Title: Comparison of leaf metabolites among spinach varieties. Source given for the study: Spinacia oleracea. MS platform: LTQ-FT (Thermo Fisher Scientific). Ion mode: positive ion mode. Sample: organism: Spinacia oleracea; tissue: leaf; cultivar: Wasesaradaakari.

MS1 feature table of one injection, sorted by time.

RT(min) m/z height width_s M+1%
52.43 653.571 7.2e3 24 -
52.43 618.421 7.0e3 28 -
52.43 394.331 5.4e3 22 -
52.46 1125.685 3.7e4 166 -
52.46 1084.689 1.0e4 24 -
52.46 1101.719 9.8e3 16 -
52.46 235.165 8.8e3 23 -
52.46 553.596 7.9e3 25 -
52.46 1202.766 4.8e3 20 -
52.46 1140.586 3.9e3 48 -
52.46 1253.527 2.8e3 10 -
52.49 609.264 2.0e4 32 -
52.49 1123.613 1.3e4 116 -
52.53 188.019 1.0e4 53 -
52.56 612.208 9.1e3 55 -
52.56 612.288 7.2e3 8 -
52.56 609.311 5.2e3 20 -
52.56 756.525 4.3e3 24 -
52.59 377.042 4.0e4 18 -
52.59 983.851 5.9e3 18 -
52.59 189.016 3.9e3 20 -
52.63 811.919 8.0e3 73 -
52.66 778.510 8.8e3 10 -
52.69 117.590 4.5e3 20 -
52.73 236.185 5.5e3 12 -
52.76 208.039 3.4e3 20 -
52.80 188.021 6.1e3 48 -
52.80 188.021 4.4e3 35 -
52.83 1125.620 3.9e3 14 -
52.83 607.302 2.4e3 14 -
52.86 235.165 8.2e3 25 -
52.90 1123.740 4.5e3 8 -
52.90 1118.655 3.2e3 30 -
52.93 607.264 1.4e4 42 -
52.93 984.353 7.0e3 21 -
52.93 380.023 6.0e3 23 -
52.97 609.263 1.6e4 18 -
52.97 714.567 5.5e3 35 -
52.97 304.636 3.4e3 28 -
53.00 189.018 7.4e3 24 -
53.06 699.595 7.6e3 23 -
53.09 541.281 8.0e3 16 -
53.09 304.645 3.9e3 11 -
53.15 639.402 1.6e4 18 56
53.15 1225.695 1.3e4 25 86
53.15 618.436 4.4e3 16 -
53.18 655.377 1.5e4 23 -
53.18 1101.722 1.1e4 23 -
53.18 599.352 3.7e3 18 -
53.21 1357.797 7.7e3 25 -
53.21 308.711 6.8e3 14 -
53.21 766.531 5.9e3 16 -
53.23 308.710 6.6e3 11 -
53.23 377.970 3.4e3 9 -
53.26 299.705 2.7e4 16 41
53.26 299.701 9.4e3 23 46
53.26 299.710 7.8e3 27 -
53.26 378.046 4.5e3 26 -
53.29 780.563 3.2e4 23 48
53.29 609.263 1.7e4 48 -
53.29 749.520 1.3e4 18 49
53.29 117.590 5.3e3 11 -
53.32 787.477 2.1e4 25 52
53.32 771.503 2.0e4 25 46
53.32 587.467 1.6e4 23 57
53.32 394.237 7.0e3 18 -
53.35 1124.718 5.3e3 25 -
53.35 783.573 5.2e3 29 -
53.41 377.041 5.0e4 22 -
53.41 299.707 1.4e4 23 -
53.41 1358.800 1.0e4 18 -
53.41 766.514 9.1e3 16 64
53.41 833.474 6.3e3 15 -
53.44 612.207 7.0e3 20 -
53.44 117.591 3.0e3 14 -
53.51 394.339 5.4e3 13 -
53.57 376.032 2.7e4 15 -
53.57 583.397 4.5e3 62 -
53.57 601.436 3.3e3 16 -
53.57 609.244 3.0e3 9 -
53.60 565.404 3.6e4 20 48
53.63 376.042 2.4e4 38 -
53.63 435.289 1.4e4 20 45
53.63 299.700 4.1e3 36 -
53.65 304.645 4.3e3 12 -
53.68 633.415 1.0e4 41 -
53.68 610.210 4.8e3 22 -
53.68 1102.731 4.4e3 14 -
53.71 280.248 6.4e3 52 -
53.71 856.526 5.6e3 19 -
53.71 764.531 4.6e3 16 -
53.74 600.397 1.5e4 15 -
53.74 402.810 7.8e3 15 -
53.77 376.032 3.5e4 23 18
53.80 188.019 8.9e3 49 -
53.84 784.558 7.0e3 9 -
53.84 781.529 6.8e3 15 -
53.84 117.590 5.1e3 62 -
53.90 609.264 1.5e4 19 35
53.90 266.232 9.6e3 35 -
53.90 780.526 6.9e3 31 -
53.93 382.029 1.2e4 68 -
53.93 716.583 6.9e3 27 -
53.93 1103.703 5.6e3 57 -
53.93 810.398 5.0e3 20 -
53.93 810.880 4.8e3 24 -
53.93 189.018 4.8e3 38 -
53.96 612.209 4.8e3 32 -
53.96 1102.731 3.2e3 14 -
54.00 808.559 8.0e3 12 -
54.00 235.165 5.3e3 14 -
54.00 1219.777 5.3e3 22 -
54.00 304.637 3.8e3 14 -
54.03 236.184 4.6e4 36 -
54.03 814.496 1.3e4 16 -
54.03 188.020 8.9e3 33 -
54.03 1126.690 6.7e3 16 -
54.03 1122.644 6.4e3 47 -
54.03 304.641 6.2e3 26 -
54.03 1202.771 4.7e3 14 -
54.06 728.535 7.3e3 14 133
54.06 396.283 4.6e3 34 -
54.13 407.245 2.2e4 16 -
54.13 1384.812 1.7e4 41 -
54.13 795.513 9.6e3 34 -
54.13 376.023 3.6e3 18 -
54.13 792.498 3.4e3 24 -
54.16 1183.278 5.7e3 26 -
54.16 419.769 3.7e3 28 -
54.16 795.574 3.6e3 26 -
54.20 862.585 3.7e3 14 -
54.20 796.014 3.3e3 10 -
54.23 747.504 4.6e3 39 -
54.26 862.605 3.2e4 22 63
54.26 407.746 2.0e4 22 -
54.26 585.451 9.2e3 33 -
54.26 566.407 7.7e3 14 -
54.26 846.592 7.7e3 28 -
54.26 335.258 4.5e3 24 -
54.26 613.502 4.1e3 18 62
54.26 614.469 3.4e3 35 -
54.29 775.536 4.4e4 35 48
54.29 407.245 2.3e4 18 -
54.29 794.510 2.0e4 32 98
54.29 1150.567 1.2e4 26 62
54.29 820.594 1.2e4 33 -
54.29 654.509 1.1e4 26 53
54.29 699.596 9.4e3 37 -
54.29 1009.710 7.5e3 26 89
54.29 862.023 5.7e3 18 -
54.29 848.625 4.1e3 16 -
54.33 876.620 1.3e4 26 62
54.33 859.605 1.2e4 28 50
54.33 793.530 6.3e3 43 40
54.33 567.420 6.1e3 10 -
54.33 794.493 3.5e3 16 -
54.33 787.022 3.4e3 8 -
54.33 396.275 2.7e3 22 -
54.36 892.615 1.1e4 26 69
54.36 1215.784 9.5e3 78 -
54.36 1146.754 5.7e3 43 -
54.36 834.573 5.7e3 14 -
54.36 847.595 2.7e3 16 -
54.40 845.589 1.8e4 35 -
54.40 1132.739 1.7e4 43 66
54.40 792.546 1.3e4 39 -
54.40 613.465 9.9e3 30 -
54.40 1181.773 9.1e3 28 133
54.40 821.597 6.3e3 35 -
54.40 757.525 4.6e3 24 -
54.40 306.742 4.5e3 20 -
54.43 1383.809 1.8e4 43 -
54.43 407.746 1.8e4 17 -
54.43 1182.777 8.5e3 30 -
54.43 792.593 4.0e3 18 -
54.43 1125.620 1.9e3 22 -
54.50 794.569 2.0e4 45 -
54.50 1198.181 7.2e3 21 -
54.50 266.232 6.8e3 14 -
54.50 793.583 4.3e3 32 -
54.50 807.599 3.2e3 29 -
54.50 613.276 3.2e3 16 -
54.50 188.020 2.9e3 14 -
54.53 797.518 2.1e4 55 61
54.53 470.357 4.5e3 13 -
54.53 859.489 4.4e3 23 -
54.53 117.590 3.3e3 29 -
54.57 188.019 8.9e3 33 -
54.57 189.018 5.5e3 21 -
54.57 608.268 5.0e3 75 -
54.60 813.492 2.5e4 27 -
54.60 1140.656 2.4e4 42 34
54.60 376.042 2.0e4 15 -
54.60 1105.667 1.9e4 38 -
54.60 926.585 1.8e4 21 48
54.60 1114.728 1.1e4 44 67
54.60 1101.719 1.0e4 28 37
54.60 382.029 9.4e3 19 -
54.60 394.333 7.3e3 17 -
54.60 235.165 7.3e3 30 -
54.60 727.363 5.8e3 30 -
54.60 280.248 5.7e3 15 -
54.60 940.599 5.6e3 11 -
54.60 223.472 4.8e3 17 -
54.60 610.267 4.0e3 17 -
54.64 806.542 1.1e4 23 54
54.64 683.074 7.2e3 25 93
54.64 783.573 6.1e3 28 -
54.64 806.562 4.3e3 15 -
54.64 797.484 3.1e3 11 -
54.68 934.647 9.0e3 25 -
54.68 589.245 4.2e3 15 -
54.71 820.558 6.5e3 28 -
54.75 742.538 4.3e3 21 -
54.78 1126.688 7.4e3 32 -
54.78 1107.702 4.6e3 13 -
54.82 266.232 9.6e3 19 -
54.82 1286.167 9.3e3 23 94
54.85 811.498 6.0e3 21 -
54.85 304.637 3.0e3 27 -
54.89 897.628 1.7e4 34 73
54.89 1038.485 9.8e3 21 -
54.89 1123.614 9.8e3 40 77
54.89 1040.482 9.6e3 23 79
54.89 1271.725 6.7e3 28 -
54.89 856.525 6.4e3 15 -
54.89 680.480 6.2e3 15 -
54.89 789.515 4.6e3 17 -
54.92 1139.652 3.1e4 38 -
54.92 715.554 9.9e3 13 -
54.96 644.591 1.1e4 109 -
54.96 694.496 7.6e3 25 55
54.96 740.523 6.7e3 28 -
54.96 708.511 5.3e3 17 -
54.99 402.810 6.8e3 28 -
54.99 117.590 4.0e3 36 -
55.03 188.019 1.6e4 16 -
55.03 1495.702 6.8e3 24 -
55.03 470.357 6.6e3 28 -
55.06 553.596 3.3e4 40 -
55.06 570.325 2.6e4 55 -
55.06 469.354 1.2e4 51 -
55.06 189.018 9.7e3 16 -
55.06 551.351 9.3e3 69 -
55.06 380.028 8.6e3 29 -
55.06 304.636 8.2e3 10 -
55.06 553.929 8.2e3 10 -
55.10 610.268 1.1e4 40 35
55.10 189.018 1.0e4 12 -
55.10 189.020 3.5e3 27 -
55.10 379.032 3.3e3 57 -
55.13 810.398 2.6e4 14 -
55.13 359.750 7.0e3 26 -
55.13 269.810 5.7e3 23 -
55.16 305.143 4.7e3 36 -
55.22 304.637 6.7e3 17 -
55.22 377.035 5.4e3 27 -
55.26 376.042 4.5e4 23 -
55.26 380.042 5.5e3 35 -
55.32 405.459 5.2e3 25 -
55.32 540.934 5.1e3 65 -
55.35 1185.653 4.6e3 24 -
55.35 383.033 3.4e3 31 -
55.35 553.247 2.4e3 19 -
55.38 309.998 1.6e4 9 -
55.38 829.891 7.7e3 41 -
55.38 405.215 3.0e3 17 -
55.42 1361.265 6.3e3 65 -
55.42 755.064 6.1e3 13 -
55.42 844.460 4.6e3 20 -
55.42 609.242 4.4e3 26 -
55.45 236.184 4.6e4 15 -
55.45 304.637 8.0e3 11 -
55.45 1116.058 5.3e3 50 -
55.45 189.020 4.6e3 41 -
55.48 551.853 4.0e3 19 -
55.48 545.945 3.4e3 15 -
55.51 986.310 6.2e3 24 -
55.51 541.290 3.5e3 22 -
55.51 382.039 3.1e3 15 -
55.54 1140.660 4.6e3 17 -
55.54 394.335 4.4e3 11 -
55.54 540.637 1.8e3 11 -
55.57 1101.636 3.2e3 17 -
55.57 608.983 2.8e3 13 -
55.60 376.042 5.2e4 13 -
55.60 308.001 3.7e4 11 -
55.60 810.434 2.7e4 79 -
55.60 189.018 1.4e4 67 -
55.60 540.622 9.6e3 15 77
55.60 810.951 7.6e3 19 -
55.60 117.590 5.4e3 30 -
55.63 188.019 1.5e4 21 -
55.63 553.931 1.4e4 30 -
55.63 376.023 8.9e3 20 -
55.63 810.348 8.8e3 7 -
55.63 609.244 7.8e3 13 -
55.63 405.209 7.8e3 24 -
55.66 1080.887 7.8e3 43 -
55.66 405.460 7.6e3 24 -
55.66 579.270 6.2e3 41 -
55.72 405.452 4.6e3 53 -
55.72 811.453 3.5e3 11 -
55.76 308.001 3.8e4 11 -
55.76 309.998 2.7e4 26 -
55.76 236.182 6.7e3 18 -
55.78 188.019 1.2e4 26 -
55.78 304.637 7.6e3 26 -
55.78 117.590 5.9e3 31 -
55.81 405.460 5.3e3 18 -
55.81 236.177 3.2e3 16 -
55.84 820.152 5.0e3 18 -
55.87 625.276 6.9e3 71 -
55.90 608.268 5.6e3 52 -
55.90 269.812 5.0e3 20 -
55.90 309.991 2.0e3 13 -
55.94 188.020 1.5e4 9 -
55.94 305.143 4.5e3 24 -
56.00 551.854 5.4e3 26 -
56.00 554.265 5.3e3 11 -
56.00 125.347 3.0e3 13 -
56.03 359.741 3.2e3 13 -
56.06 309.998 2.9e4 20 21
56.06 380.042 5.8e3 24 -
56.06 553.248 2.3e3 11 -
56.09 382.029 2.1e4 90 -
56.09 188.020 1.6e4 15 -
56.09 610.268 1.3e4 37 -
56.09 609.242 7.4e3 13 -
56.09 378.020 7.1e3 46 -
56.09 548.269 4.8e3 22 -
56.09 379.046 2.2e3 15 -
56.15 309.998 2.7e4 7 22
56.15 810.936 2.3e4 46 -
56.15 189.018 1.3e4 20 -
56.15 540.955 8.5e3 20 -
56.15 376.023 8.2e3 9 -
56.15 376.050 5.3e3 17 -
56.15 545.945 4.0e3 17 -
56.24 539.618 8.4e3 99 -
56.24 541.270 6.0e3 9 -
56.24 405.460 5.4e3 18 -
56.24 986.310 5.3e3 11 -
56.24 307.997 4.5e3 14 -
56.24 570.312 4.0e3 16 -
56.27 376.059 2.4e3 14 -
56.30 810.399 3.5e4 23 -
56.30 812.920 4.8e3 20 -
56.30 376.017 3.0e3 18 -
56.36 309.998 3.2e4 13 -
56.36 189.018 1.5e4 34 -
56.36 376.023 9.2e3 6 -
56.36 304.644 7.9e3 27 56
56.36 376.050 5.8e3 20 -
56.36 405.466 3.1e3 15 -
56.39 562.838 5.8e3 40 -
56.42 819.418 4.6e3 47 -
56.45 1219.565 5.7e3 33 -
56.48 379.046 2.0e3 14 -
56.51 308.001 4.1e4 51 -
56.51 541.606 2.9e3 13 -
56.54 304.637 8.1e3 25 -
56.54 376.023 7.7e3 9 -
56.54 1361.765 7.2e3 18 -
56.54 844.461 3.9e3 16 -
56.54 405.216 3.7e3 53 -
56.54 540.627 3.2e3 18 -
56.54 308.004 2.9e3 11 -
56.57 1119.727 8.4e3 97 -
56.63 1125.688 6.3e3 51 -
56.63 1080.220 5.3e3 24 -
56.63 540.934 5.3e3 11 -
56.63 379.032 4.8e3 14 -
56.63 394.332 4.6e3 18 -
56.63 237.187 3.3e3 9 -
56.63 382.038 2.8e3 11 -
56.63 613.278 2.7e3 18 -
56.66 309.998 2.8e4 13 17
56.66 641.272 5.7e3 45 -
56.66 562.272 3.2e3 11 -
56.69 235.182 2.4e4 7 -
56.69 1116.058 6.6e3 31 -
56.69 405.449 4.6e3 24 -
56.72 810.944 2.5e4 7 -
56.72 810.462 1.2e4 11 -
56.72 376.023 8.5e3 9 -
56.72 117.590 7.8e3 15 -
56.72 819.417 5.5e3 11 -
56.81 304.637 8.8e3 14 -
56.81 810.831 3.0e3 24 -
56.84 810.348 1.1e4 9 -
56.84 810.449 9.9e3 15 -
56.84 540.955 8.1e3 9 -
